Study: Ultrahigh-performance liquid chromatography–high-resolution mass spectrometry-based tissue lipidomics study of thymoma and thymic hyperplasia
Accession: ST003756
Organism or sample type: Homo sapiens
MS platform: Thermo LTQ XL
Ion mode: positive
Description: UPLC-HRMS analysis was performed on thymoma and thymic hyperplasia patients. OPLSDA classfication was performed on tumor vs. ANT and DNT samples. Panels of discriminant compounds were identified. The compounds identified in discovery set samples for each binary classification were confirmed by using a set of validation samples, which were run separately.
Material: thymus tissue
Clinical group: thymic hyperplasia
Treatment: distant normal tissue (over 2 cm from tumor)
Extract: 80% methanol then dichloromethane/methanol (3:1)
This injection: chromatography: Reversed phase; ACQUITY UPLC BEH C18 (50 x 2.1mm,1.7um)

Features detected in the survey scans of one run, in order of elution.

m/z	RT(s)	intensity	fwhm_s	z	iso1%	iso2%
965.782	857	2.2e3	7	-	-	-
425.360	857	2.2e3	25	-	-	-
732.588	858	1.1e4	7	1	39	-
972.730	858	7.7e3	7	1	60	-
196.760	858	6.8e3	5	-	-	-
682.360	858	3.4e3	45	-	-	-
738.621	858	2.9e3	66	-	-	-
444.403	858	2.7e3	16	-	-	-
813.155	859	5.5e3	13	-	-	-
203.423	859	3.1e3	16	-	-	-
239.149	859	2.3e3	35	-	-	-
790.629	860	5.4e4	8	1	40	9
787.726	860	2.1e4	9	-	-	-
813.639	860	8.7e3	9	-	-	-
813.615	860	4.9e3	10	-	-	-
180.101	860	2.9e3	6	-	-	-
816.644	861	4.9e4	9	1	46	12
788.629	861	2.5e4	8	1	32	-
788.609	861	1.1e4	10	-	-	-
1192.974	861	4.8e3	6	2	139	-
825.620	861	4.6e3	9	-	-	-
790.244	861	3.3e3	9	-	-	-
944.750	861	2.4e3	9	-	-	-
788.309	861	2.3e3	4	-	-	-
639.638	862	2.8e4	8	1	36	-
799.644	862	1.4e4	8	2	130	-
196.761	862	1.0e4	23	-	-	-
787.377	862	6.7e3	6	-	-	-
197.170	862	5.8e3	10	-	-	-
787.414	862	5.6e3	5	2	72	-
788.812	862	5.5e3	7	-	-	-
787.951	862	5.4e3	6	1	63	-
576.569	862	4.3e3	8	-	-	-
429.332	862	3.9e3	23	-	-	-
618.236	862	3.9e3	9	-	-	-
241.500	862	2.5e3	12	-	-	-
946.716	863	5.9e4	8	1	52	14
809.647	863	5.1e4	9	1	37	14
691.669	863	3.5e4	9	1	39	11
632.632	863	2.3e4	8	1	43	-
196.920	863	1.2e4	10	-	-	-
991.607	863	8.6e3	10	1	50	-
787.424	863	5.3e3	6	3	214	-
788.827	863	5.0e3	8	-	-	-
769.656	863	4.1e3	9	-	-	-
197.045	863	4.1e3	6	-	-	-
788.991	863	3.7e3	5	-	-	-
829.632	863	3.7e3	8	-	-	-
787.384	863	3.1e3	5	-	-	-
787.645	864	5.8e4	10	-	-	-
787.706	864	5.0e4	8	1	49	14
787.614	864	2.5e4	10	-	-	-
787.603	864	2.2e4	8	-	-	-
839.695	864	1.1e4	8	1	47	-
925.615	864	1.1e4	10	1	38	-
787.533	864	9.1e3	10	1	33	-
787.558	864	9.1e3	9	1	38	-
789.650	864	7.3e3	8	-	-	-
788.775	864	5.7e3	8	-	-	-
787.440	864	4.2e3	11	-	-	-
788.818	864	3.9e3	8	-	-	-
813.750	864	3.6e3	15	-	-	-
787.350	864	3.4e3	8	2	83	-
787.355	864	3.3e3	6	2	87	-
871.681	864	2.7e3	5	-	-	-
788.695	865	2.5e4	12	1	28	-
787.587	865	1.4e4	10	1	66	-
196.763	865	1.1e4	7	-	-	-
787.775	865	1.0e4	8	1	37	-
812.652	865	6.6e3	10	-	-	-
788.760	865	6.4e3	5	-	-	-
628.599	865	5.8e3	8	-	-	-
198.649	865	5.5e3	12	-	-	-
965.991	865	3.6e3	26	-	-	-
787.271	865	2.6e3	7	-	-	-
236.112	865	2.3e3	5	-	-	-
813.640	866	8.6e3	6	-	-	-
700.257	866	6.1e3	6	-	-	-
813.623	866	4.5e3	15	-	-	-
790.566	866	3.9e3	11	-	-	-
813.602	866	3.2e3	9	-	-	-
196.682	866	2.5e3	10	-	-	-
602.587	867	1.0e4	8	1	49	28
504.511	867	8.6e3	12	1	32	-
273.493	867	7.0e3	33	-	-	-
642.577	867	6.6e3	8	-	-	-
198.655	867	6.2e3	18	-	-	-
614.596	867	3.3e3	25	-	-	-
628.585	867	2.9e3	19	-	-	-
896.709	868	3.5e4	5	1	56	20
835.663	868	1.0e4	17	-	-	-
494.563	868	7.1e3	43	1	44	-
632.606	868	7.0e3	42	1	40	-
794.610	868	4.3e3	10	-	-	-
356.939	868	3.0e3	16	-	-	-
1017.623	868	3.0e3	9	-	-	-
978.793	868	2.7e3	10	-	-	-
923.288	868	2.5e3	16	-	-	-
832.239	868	2.4e3	9	-	-	-
545.458	869	8.4e3	17	-	-	-
